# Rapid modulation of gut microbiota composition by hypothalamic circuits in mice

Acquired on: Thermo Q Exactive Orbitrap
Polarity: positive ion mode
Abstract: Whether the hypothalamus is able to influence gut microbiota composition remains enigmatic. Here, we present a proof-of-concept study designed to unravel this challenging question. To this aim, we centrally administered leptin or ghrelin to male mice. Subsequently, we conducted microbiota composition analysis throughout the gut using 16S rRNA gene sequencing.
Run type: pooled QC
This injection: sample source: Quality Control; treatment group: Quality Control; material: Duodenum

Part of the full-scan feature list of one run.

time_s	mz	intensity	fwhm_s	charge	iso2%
413	126.0201	2.8e4	13	-	-
416	480.2773	1.2e6	20	1	5
416	550.3513	2.1e5	13	-	-
416	83.0476	5.4e4	85	-	-
419	531.3095	5.8e5	13	1	-
419	316.2114	2.9e5	13	-	-
419	392.2538	2.8e5	10	-	-
419	372.2374	1.7e5	13	-	-
419	593.3325	1.2e5	13	-	-
419	216.1593	7.8e4	16	-	-
423	60.0446	1.2e6	29	1	-
423	100.1120	5.7e5	16	-	-
423	360.2739	5.7e5	13	-	-
423	206.0844	5.1e5	16	-	-
423	67.0418	4.1e5	46	-	-
423	192.1594	3.7e5	13	-	-
423	358.2580	3.3e5	13	-	-
423	120.0807	2.2e5	19	-	-
423	244.1539	2.0e5	13	-	-
423	475.2921	1.9e5	16	-	-
423	170.1174	1.9e5	13	-	-
423	310.1464	1.6e5	13	-	-
423	220.0636	1.2e5	13	-	-
423	496.2716	1.1e5	13	-	-
423	99.0916	1.0e5	10	-	-
423	84.0442	9.5e4	62	-	-
423	184.1331	6.9e4	16	-	-
423	115.0501	3.6e4	29	-	-
426	346.2219	1.2e6	13	-	-
426	358.2218	1.2e6	13	-	-
426	203.1389	1.0e6	23	-	-
426	170.0810	7.8e5	16	-	-
426	455.3220	7.2e5	13	1	-
426	88.0392	4.8e5	68	-	-
426	137.0457	4.3e5	43	-	-
426	96.0637	4.3e5	137	-	-
426	443.3226	4.2e5	16	1	-
426	547.3044	3.8e5	13	-	-
426	88.1120	2.9e5	68	-	-
426	167.1178	2.1e5	10	-	-
426	174.1124	1.8e5	20	-	-
426	200.1643	1.7e5	10	-	-
426	400.2687	1.3e5	13	-	-
426	880.5890	1.1e5	29	1	-
426	131.5334	1.1e5	19	-	-
426	159.1240	8.5e4	20	-	-
426	110.5217	8.4e4	16	-	-
426	109.5216	7.4e4	68	-	-
426	172.1331	7.2e4	46	-	-
426	220.1000	6.6e4	52	-	-
426	306.2788	5.9e4	33	-	-
426	124.1120	4.6e4	36	-	-
426	135.0791	3.5e4	26	-	-
429	88.0756	9.1e5	65	1	-
429	549.3202	8.4e5	13	-	-
429	144.1018	5.9e5	16	-	-
429	233.1282	5.4e5	13	-	-
429	79.0291	4.9e5	46	-	-
429	202.1437	4.1e5	16	-	-
429	824.5788	3.6e5	16	1	-
429	102.0549	3.2e5	88	-	-
429	233.1515	3.2e5	13	-	-
429	558.2334	3.2e5	10	-	-
429	120.0555	2.3e5	101	-	-
429	86.0962	1.9e5	20	-	-
429	785.5808	1.8e5	10	-	-
429	61.0286	1.8e5	39	-	-
429	796.5478	1.5e5	13	-	-
429	85.0283	1.5e5	10	-	-
429	184.9855	1.2e5	23	-	-
429	489.3068	1.2e5	19	-	-
429	87.0915	8.6e4	20	-	-
429	428.2497	7.8e4	13	-	-
429	210.0915	6.7e4	23	-	-
429	246.1828	5.6e4	13	-	-
429	134.0712	4.4e4	39	-	-
429	132.5311	4.0e4	33	-	-
432	376.2247	8.1e5	13	1	-
432	332.2432	5.6e5	20	-	-
432	146.0923	5.1e5	10	-	-
432	70.0652	4.5e5	23	-	-
432	83.0813	3.9e5	26	-	-
432	186.1488	3.5e5	13	-	-
432	356.2064	2.8e5	10	-	-
432	72.0808	2.7e5	33	-	-
432	402.2846	2.4e5	16	-	-
432	165.1022	1.6e5	20	-	-
432	83.0517	1.3e5	39	-	-
432	798.5620	1.1e5	20	-	-
432	111.0202	1.0e5	78	-	-
432	499.2506	9.6e4	13	-	-
432	132.1382	9.0e4	16	-	-
432	112.1120	4.3e4	20	-	-
432	179.1177	2.7e4	26	-	-
436	800.5794	3.3e5	16	1	-
436	429.3070	2.7e5	29	-	-
436	227.1753	7.1e4	29	-	-
436	206.0480	5.6e4	33	-	-
436	364.2226	5.0e4	16	-	-
436	108.0808	3.0e4	20	-	-
439	441.3067	1.0e6	16	1	-
439	812.5427	7.8e5	10	1	20
439	350.1012	7.1e5	13	-	-
439	514.1601	6.9e5	13	1	-
439	158.0963	5.6e5	13	-	-
439	102.0661	5.5e5	92	-	-
439	247.1649	5.4e5	10	-	-
439	188.1264	4.8e5	13	-	-
439	836.5427	4.7e5	13	-	-
439	230.1385	3.9e5	13	-	-
439	288.1915	1.8e5	10	-	-
439	130.0499	1.5e5	68	-	-
439	473.2789	1.3e5	10	-	-
439	344.2273	9.7e4	72	-	-
439	332.2061	7.9e4	13	-	-
439	840.5731	7.0e4	13	-	-
439	212.0935	6.8e4	29	-	-
439	199.1804	6.2e4	49	-	-
439	81.0644	6.1e4	135	-	-
439	369.3511	5.6e4	69	-	-
439	202.0897	5.5e4	26	-	-
439	83.0737	5.1e4	95	-	-
442	67.0418	3.9e5	13	-	-
442	475.2911	3.8e5	13	-	-
442	264.1260	2.7e5	13	-	-
442	162.0581	2.6e5	65	-	-
442	85.0671	1.5e5	118	-	-
442	112.0503	1.3e5	26	-	-
442	129.1021	1.1e5	62	-	-
442	170.0923	1.0e5	10	-	-
442	346.2333	9.4e4	13	-	-
442	400.2187	9.1e4	16	-	-
442	127.0866	9.0e4	62	-	-
442	182.1539	8.6e4	46	-	-
442	113.0345	8.5e4	55	-	-
442	354.3364	7.8e4	49	-	-
442	213.1595	7.3e4	26	-	-
442	136.0869	5.0e4	26	-	-
442	109.0715	5.0e4	49	-	-
442	329.1811	4.3e4	13	-	-
442	108.0574	4.2e4	59	-	-
442	373.2436	4.1e4	23	-	-
445	378.2382	8.3e5	13	-	-
445	118.1225	6.6e5	23	1	-
445	220.1078	4.9e5	10	-	-
445	235.1108	4.3e5	16	-	-
445	174.1488	2.1e5	20	-	-
445	210.1123	1.9e5	13	-	-
445	117.0739	4.3e4	55	-	-
449	222.0970	9.7e5	10	-	-
449	204.0865	6.6e5	10	-	-
449	505.1923	2.9e5	13	-	-
449	186.0760	1.5e5	13	-	-
449	99.0916	1.3e5	13	-	-
449	540.3754	1.1e5	23	-	-
449	187.1076	1.1e5	16	-	-
449	615.2545	1.1e5	13	-	-
449	410.2092	1.1e5	13	-	-
449	760.5104	7.1e4	13	-	-
449	572.3448	6.4e4	23	-	-
449	294.2271	6.0e4	62	-	-
449	267.1715	4.9e4	49	-	-
452	316.2842	5.7e5	20	-	-
452	302.1958	3.9e5	16	-	-
452	152.0705	3.2e5	16	-	-
452	387.2597	1.8e5	23	-	-
452	544.2183	1.4e5	13	-	-
452	528.3753	1.1e5	13	-	-
452	144.0655	1.0e5	23	-	-
452	228.1956	7.5e4	72	-	-
452	168.0767	5.5e4	79	-	-
452	529.2610	5.2e4	13	-	-
452	181.0970	4.5e4	16	-	-
452	136.1120	3.7e4	36	-	-
455	494.3603	5.3e5	13	-	-
455	83.0803	4.4e5	20	-	-
455	279.0794	4.2e5	20	-	-
455	514.3017	2.5e5	10	-	-
455	532.2938	1.9e5	13	-	-
455	439.2903	1.8e5	36	-	-
455	215.1387	1.7e5	16	-	-
455	586.3593	1.6e5	20	1	-
455	152.1069	1.6e5	16	-	-
455	514.3595	1.5e5	23	-	-
455	103.9552	1.3e5	39	-	-
455	126.0549	1.2e5	33	-	-
455	179.0637	8.7e4	72	-	-
455	125.0709	7.9e4	65	-	-
455	151.0865	6.3e4	13	-	-
455	140.0818	5.9e4	39	-	-
455	139.0865	5.6e4	62	-	-
455	153.0657	4.7e4	42	-	-
455	811.6026	4.6e4	39	-	-
455	122.0600	4.5e4	36	-	-
455	128.1433	4.3e4	49	-	-
459	86.0963	1.2e6	16	-	-
459	362.2092	7.9e5	16	1	-
459	464.3131	7.5e5	10	1	-
459	182.0481	7.5e5	13	-	-
459	221.0952	6.4e5	10	-	-
